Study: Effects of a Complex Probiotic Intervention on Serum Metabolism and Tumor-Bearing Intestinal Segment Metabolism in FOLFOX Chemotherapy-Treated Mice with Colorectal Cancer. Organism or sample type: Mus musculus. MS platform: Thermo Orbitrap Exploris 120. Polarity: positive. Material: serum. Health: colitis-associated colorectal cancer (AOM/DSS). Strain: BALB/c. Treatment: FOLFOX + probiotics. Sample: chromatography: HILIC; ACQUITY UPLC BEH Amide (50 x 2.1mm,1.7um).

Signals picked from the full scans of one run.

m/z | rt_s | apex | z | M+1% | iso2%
594.308 | 121 | 2.5e6 | - | - | -
719.569 | 121 | 9.7e5 | - | - | -
181.028 | 121 | 8.0e5 | - | - | -
995.609 | 121 | 2.0e6 | - | - | -
706.594 | 121 | 1.3e6 | - | - | -
701.558 | 121 | 1.1e6 | - | - | -
507.365 | 121 | 1.1e6 | - | - | -
377.146 | 121 | 6.8e5 | - | - | -
436.195 | 121 | 5.3e5 | - | - | -
516.249 | 122 | 2.3e6 | 1 | 25 | -
743.501 | 122 | 1.5e6 | 1 | 53 | -
490.291 | 122 | 1.3e6 | - | - | -
732.610 | 122 | 1.2e6 | - | - | -
574.316 | 122 | 1.1e6 | 1 | 33 | -
814.687 | 122 | 1.0e6 | - | - | -
78.175 | 122 | 9.6e5 | - | - | -
370.259 | 122 | 9.3e5 | - | - | -
570.349 | 122 | 7.1e5 | - | - | -
811.669 | 122 | 6.8e5 | - | - | -
171.149 | 122 | 6.6e5 | - | - | -
466.293 | 122 | 5.6e5 | - | - | -
729.590 | 122 | 4.7e5 | - | - | -
300.217 | 122 | 4.1e5 | - | - | -
590.321 | 122 | 3.9e5 | - | - | -
921.591 | 122 | 3.2e5 | - | - | -
492.249 | 123 | 3.2e6 | 1 | 23 | -
504.343 | 123 | 3.2e6 | 1 | 31 | -
480.344 | 123 | 3.2e6 | 1 | 29 | -
907.578 | 123 | 3.1e6 | - | - | -
562.327 | 123 | 2.7e6 | 1 | 30 | 11
806.570 | 123 | 2.1e6 | 1 | 43 | 26
436.282 | 123 | 1.6e6 | 1 | 18 | -
540.367 | 123 | 1.5e6 | 1 | 31 | -
466.329 | 123 | 1.4e6 | 1 | 27 | -
834.602 | 123 | 1.2e6 | 1 | 48 | -
506.264 | 123 | 1.1e6 | - | - | -
313.273 | 123 | 9.3e5 | - | - | -
538.387 | 123 | 8.9e5 | - | - | -
508.412 | 123 | 8.7e5 | - | - | -
784.584 | 123 | 6.9e5 | - | - | -
725.557 | 123 | 6.1e5 | 1 | 54 | -
929.556 | 123 | 5.8e5 | - | - | -
811.605 | 123 | 5.7e5 | - | - | -
524.319 | 123 | 5.3e5 | - | - | -
807.636 | 123 | 4.4e5 | 1 | 44 | -
170.117 | 123 | 4.2e5 | - | - | -
84.286 | 123 | 2.6e5 | - | - | -
526.431 | 123 | 2.5e5 | - | - | -
370.368 | 123 | 2.5e5 | - | - | -
785.654 | 123 | 2.4e5 | - | - | -
772.584 | 123 | 2.4e5 | - | - | -
85.028 | 123 | 2.3e5 | - | - | -
514.294 | 123 | 2.1e5 | - | - | -
87.401 | 123 | 2.1e5 | - | - | -
188.128 | 123 | 1.9e5 | - | - | -
231.141 | 123 | 2.5e6 | 1 | 11 | -
174.102 | 123 | 1.3e6 | - | - | -
782.570 | 123 | 9.8e5 | 1 | 50 | -
85.076 | 123 | 6.5e5 | - | - | -
498.257 | 123 | 6.1e5 | - | - | -
452.277 | 123 | 6.1e5 | - | - | -
514.230 | 123 | 5.6e5 | - | - | -
88.076 | 123 | 5.0e5 | - | - | -
734.571 | 123 | 4.7e5 | 1 | 53 | -
741.531 | 123 | 4.7e5 | - | - | -
490.327 | 123 | 4.2e5 | - | - | -
310.201 | 123 | 4.0e5 | - | - | -
342.336 | 123 | 3.9e5 | - | - | -
526.351 | 123 | 3.7e5 | - | - | -
402.321 | 123 | 3.5e5 | - | - | -
602.349 | 123 | 2.1e5 | - | - | -
833.646 | 123 | 1.8e5 | - | - | -
162.066 | 123 | 1.7e5 | - | - | -
302.064 | 123 | 1.7e5 | - | - | -
106.040 | 123 | 1.4e5 | - | - | -
288.217 | 124 | 1.9e6 | 1 | 17 | -
622.291 | 124 | 1.0e6 | 1 | 35 | -
275.142 | 124 | 9.4e5 | - | - | -
479.230 | 124 | 9.2e5 | - | - | -
566.324 | 124 | 8.7e5 | 1 | 27 | -
102.128 | 124 | 8.7e5 | - | - | -
925.520 | 124 | 8.5e5 | 1 | 61 | -
358.259 | 124 | 8.1e5 | - | - | -
509.238 | 124 | 8.0e5 | - | - | -
588.366 | 124 | 7.0e5 | 1 | 35 | -
927.535 | 124 | 6.6e5 | - | - | -
327.217 | 124 | 5.2e5 | - | - | -
149.023 | 124 | 4.5e5 | - | - | -
315.134 | 124 | 4.3e5 | - | - | -
186.222 | 124 | 4.2e5 | - | - | -
672.410 | 124 | 3.6e5 | - | - | -
99.055 | 124 | 2.8e5 | - | - | -
909.544 | 124 | 2.8e5 | - | - | -
219.076 | 124 | 2.5e5 | - | - | -
130.065 | 124 | 2.3e5 | - | - | -
130.159 | 124 | 2.3e5 | - | - | -
628.501 | 124 | 1.6e5 | - | - | -
161.071 | 124 | 1.2e5 | - | - | -
128.143 | 124 | 1.2e5 | - | - | -
438.379 | 124 | 1.0e5 | - | - | -
606.319 | 125 | 1.2e6 | 1 | 40 | -
100.039 | 125 | 9.7e5 | - | - | -
658.288 | 125 | 4.7e5 | 1 | 36 | -
452.313 | 125 | 4.6e5 | - | - | -
279.159 | 125 | 4.6e5 | - | - | -
211.039 | 125 | 4.0e5 | - | - | -
462.335 | 125 | 3.6e5 | - | - | -
163.050 | 125 | 3.1e5 | - | - | -
128.071 | 125 | 2.5e5 | - | - | -
188.023 | 125 | 2.3e5 | - | - | -
385.342 | 125 | 2.3e5 | - | - | -
570.458 | 125 | 2.2e5 | - | - | -
86.060 | 125 | 2.2e5 | - | - | -
166.086 | 125 | 2.1e5 | - | - | -
184.003 | 125 | 1.8e5 | - | - | -
476.308 | 125 | 1.7e5 | - | - | -
151.062 | 125 | 1.6e5 | - | - | -
170.012 | 125 | 1.5e5 | - | - | -
90.055 | 125 | 1.2e5 | - | - | -
601.279 | 125 | 9.6e4 | - | - | -
454.328 | 125 | 2.6e6 | 1 | 22 | -
240.102 | 125 | 2.1e6 | 1 | 13 | -
440.314 | 125 | 2.0e6 | 1 | 24 | -
274.274 | 125 | 5.5e5 | 1 | 19 | -
216.123 | 125 | 4.2e5 | - | - | -
84.044 | 125 | 3.6e5 | - | - | -
410.291 | 125 | 3.6e5 | - | - | -
849.669 | 125 | 3.3e5 | 1 | 53 | -
230.248 | 125 | 3.3e5 | - | - | -
804.611 | 125 | 3.1e5 | - | - | -
554.419 | 125 | 2.8e5 | - | - | -
780.552 | 125 | 2.0e5 | - | - | -
146.081 | 125 | 1.6e5 | - | - | -
325.068 | 125 | 1.6e5 | - | - | -
172.087 | 125 | 1.2e5 | - | - | -
638.501 | 125 | 1.1e5 | - | - | -
672.526 | 125 | 9.2e4 | - | - | -
127.087 | 125 | 9.2e4 | - | - | -
114.066 | 126 | 8.3e5 | - | - | -
583.255 | 126 | 7.8e5 | 1 | 39 | -
379.212 | 126 | 6.9e5 | - | - | -
552.403 | 126 | 5.8e5 | 1 | 32 | -
538.351 | 126 | 5.1e5 | 1 | 31 | -
118.032 | 126 | 4.7e5 | - | - | -
694.422 | 126 | 4.3e5 | 2 | 73 | -
716.436 | 126 | 3.4e5 | 2 | 70 | -
778.597 | 126 | 2.6e5 | - | - | -
491.361 | 126 | 2.5e5 | - | - | -
102.055 | 126 | 2.1e5 | - | - | -
115.050 | 126 | 1.8e5 | - | - | -
332.218 | 126 | 1.8e5 | - | - | -
564.361 | 126 | 1.0e5 | - | - | -
174.128 | 126 | 8.7e4 | - | - | -
125.071 | 127 | 1.9e6 | 1 | 7 | -
158.129 | 127 | 8.4e5 | - | - | -
582.318 | 127 | 6.2e5 | 1 | 30 | -
534.320 | 127 | 5.6e5 | - | - | -
598.291 | 127 | 3.5e5 | - | - | -
135.092 | 127 | 2.6e5 | - | - | -
124.039 | 127 | 1.8e5 | - | - | -
132.077 | 127 | 1.5e5 | - | - | -
295.058 | 127 | 1.3e5 | - | - | -
141.066 | 127 | 1.0e5 | - | - | -
72.044 | 127 | 8.6e4 | - | - | -
520.510 | 127 | 7.8e4 | - | - | -
118.069 | 127 | 7.6e4 | - | - | -
458.349 | 127 | 7.1e4 | - | - | -
122.071 | 127 | 9.0e5 | - | - | -
206.085 | 127 | 6.4e5 | - | - | -
439.365 | 127 | 5.6e5 | - | - | -
542.289 | 127 | 3.3e5 | - | - | -
821.639 | 127 | 3.3e5 | - | - | -
386.091 | 127 | 2.7e5 | - | - | -
101.071 | 127 | 2.5e5 | - | - | -
424.200 | 127 | 1.6e5 | - | - | -
180.066 | 127 | 1.3e5 | - | - | -
524.278 | 128 | 1.2e6 | 1 | 29 | -
562.349 | 128 | 9.5e5 | 1 | 28 | -
258.108 | 128 | 6.7e5 | - | - | -
512.371 | 128 | 6.7e5 | - | - | -
126.066 | 128 | 4.9e5 | - | - | -
286.201 | 128 | 4.8e5 | 1 | 16 | -
177.066 | 128 | 3.3e5 | - | - | -
202.107 | 128 | 2.5e5 | - | - | -
296.064 | 128 | 2.2e5 | - | - | -
280.090 | 128 | 1.7e5 | - | - | -
536.371 | 128 | 1.7e5 | - | - | -
140.082 | 128 | 1.6e5 | - | - | -
126.055 | 128 | 1.5e5 | - | - | -
374.290 | 128 | 1.3e5 | - | - | -
137.107 | 128 | 1.2e5 | - | - | -
402.098 | 128 | 6.8e4 | - | - | -
578.322 | 129 | 3.3e5 | - | - | -
1005.542 | 129 | 2.9e5 | - | - | -
510.320 | 129 | 2.6e5 | - | - | -
776.582 | 129 | 1.7e5 | - | - | -
186.112 | 129 | 1.5e5 | - | - | -
224.090 | 129 | 1.4e5 | - | - | -
101.107 | 129 | 8.9e4 | - | - | -
166.038 | 129 | 8.8e4 | - | - | -
